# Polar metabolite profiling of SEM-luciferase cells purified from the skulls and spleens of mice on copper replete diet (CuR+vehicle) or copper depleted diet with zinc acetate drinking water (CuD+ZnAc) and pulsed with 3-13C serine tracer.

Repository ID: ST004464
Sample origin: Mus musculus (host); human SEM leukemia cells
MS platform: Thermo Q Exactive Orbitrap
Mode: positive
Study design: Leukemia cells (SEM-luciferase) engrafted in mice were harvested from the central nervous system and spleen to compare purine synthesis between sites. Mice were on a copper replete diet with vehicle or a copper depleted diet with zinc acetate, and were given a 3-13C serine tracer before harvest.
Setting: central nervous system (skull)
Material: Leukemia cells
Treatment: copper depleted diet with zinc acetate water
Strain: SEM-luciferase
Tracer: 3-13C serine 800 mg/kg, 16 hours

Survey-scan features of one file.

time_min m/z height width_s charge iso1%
2.15 476.277 2.8e7 16 1 22
2.15 251.179 2.2e6 21 - -
2.15 149.059 2.0e6 26 - -
2.15 253.094 1.8e6 9 - -
2.17 388.234 3.1e7 10 1 17
2.17 432.255 2.8e7 14 1 20
2.17 516.268 9.9e6 16 1 26
2.17 472.246 7.8e6 14 1 21
2.17 428.224 5.2e6 10 1 22
2.17 238.095 3.2e6 18 1 14
2.17 371.208 2.2e6 9 - -
2.17 500.276 2.1e6 13 1 27
2.17 456.254 2.0e6 9 1 23
2.17 372.240 1.9e6 7 - -
2.19 344.211 2.5e7 8 1 16
2.19 327.187 5.0e6 9 1 14
2.19 847.223 4.3e6 7 1 51
2.19 384.203 2.1e6 13 - -
2.19 222.028 1.7e6 9 - -
2.21 328.219 2.0e6 8 - -
2.21 180.101 1.9e6 18 - -
2.21 83.060 1.7e6 214 - -
2.23 300.190 1.1e7 10 1 13
2.23 283.165 7.3e6 15 1 13
2.23 112.086 3.1e6 5 - -
2.23 73.076 2.5e6 9 - -
2.23 98.071 1.9e6 13 - -
2.25 224.080 3.5e6 20 1 16
2.25 288.207 2.8e6 20 1 13
2.30 239.062 2.1e6 11 - -
2.30 284.197 2.0e6 18 - -
2.32 239.144 1.2e7 20 1 11
2.32 256.169 2.7e6 20 1 10
2.32 196.096 2.4e6 17 - -
2.34 192.159 8.9e6 17 1 9
2.36 215.975 5.5e6 10 1 6
2.40 195.122 1.6e7 16 1 9
2.40 240.176 2.6e6 16 1 11
2.44 114.091 3.6e6 11 - -
2.48 260.178 4.9e6 20 1 16
2.48 167.081 3.2e6 13 1 11
2.48 416.998 1.7e6 18 1 22
2.55 268.952 3.0e6 32 - -
2.55 138.091 2.0e6 13 - -
2.57 151.096 4.4e6 11 1 7
2.57 130.086 4.0e6 13 1 7
2.63 298.085 1.7e6 20 1 18
2.67 221.107 3.1e6 21 - -
2.73 246.164 9.1e6 17 1 13
2.73 124.086 6.4e6 5 - -
2.73 440.918 1.7e6 28 1 19
2.78 472.886 2.0e6 13 1 23
2.80 124.086 7.2e6 5 - -
2.80 204.121 3.7e6 23 1 9
2.82 153.065 2.0e6 11 - -
2.84 123.055 2.1e7 9 1 7
2.88 466.878 7.8e6 18 1 16
2.88 878.849 4.0e6 11 1 33
2.88 473.980 4.0e6 25 1 20
2.88 482.876 1.9e6 19 1 16
2.90 873.893 4.6e6 16 1 31
2.94 124.086 4.5e6 5 - -
2.95 450.907 2.4e7 19 1 17
2.95 846.876 3.9e6 15 1 36
2.97 232.150 3.1e8 15 1 12
2.97 445.952 1.8e8 38 1 16
2.97 477.921 7.5e6 29 - -
2.99 74.096 3.7e6 25 - -
2.99 410.918 3.1e6 31 - -
3.01 73.076 2.3e6 6 - -
3.05 185.091 5.5e6 16 1 8
3.07 647.424 2.1e7 81 - -
3.07 124.086 6.6e6 5 - -
3.09 649.431 2.5e6 63 - -
3.09 841.920 1.9e6 33 1 42
3.13 418.938 9.4e6 68 1 16
3.15 648.428 9.6e6 80 - -
3.16 257.070 2.6e6 38 - -
3.16 197.128 2.0e6 17 1 12
3.20 73.076 2.2e6 5 - -
3.36 124.086 8.9e6 5 - -
3.41 220.115 3.6e7 53 1 10
3.41 74.096 3.2e6 8 - -
3.43 218.135 1.5e7 20 1 11
3.47 180.086 1.9e6 28 1 7
3.57 74.096 3.0e6 10 - -
3.59 241.150 3.6e6 23 - -
3.59 307.205 1.8e6 24 1 22
3.60 150.112 2.0e6 25 - -
3.62 129.104 4.4e6 7 - -
3.62 124.086 4.1e6 5 - -
3.64 136.061 3.5e6 8 1 14
3.72 74.096 2.8e6 16 - -
3.78 129.104 8.4e6 11 - -
3.78 118.065 2.9e6 30 - -
3.81 114.066 1.2e7 16 1 5
3.81 117.085 5.9e6 15 1 4
3.83 166.086 1.5e8 29 1 10
3.83 120.080 1.0e8 29 1 9
3.83 809.947 3.3e7 78 - -
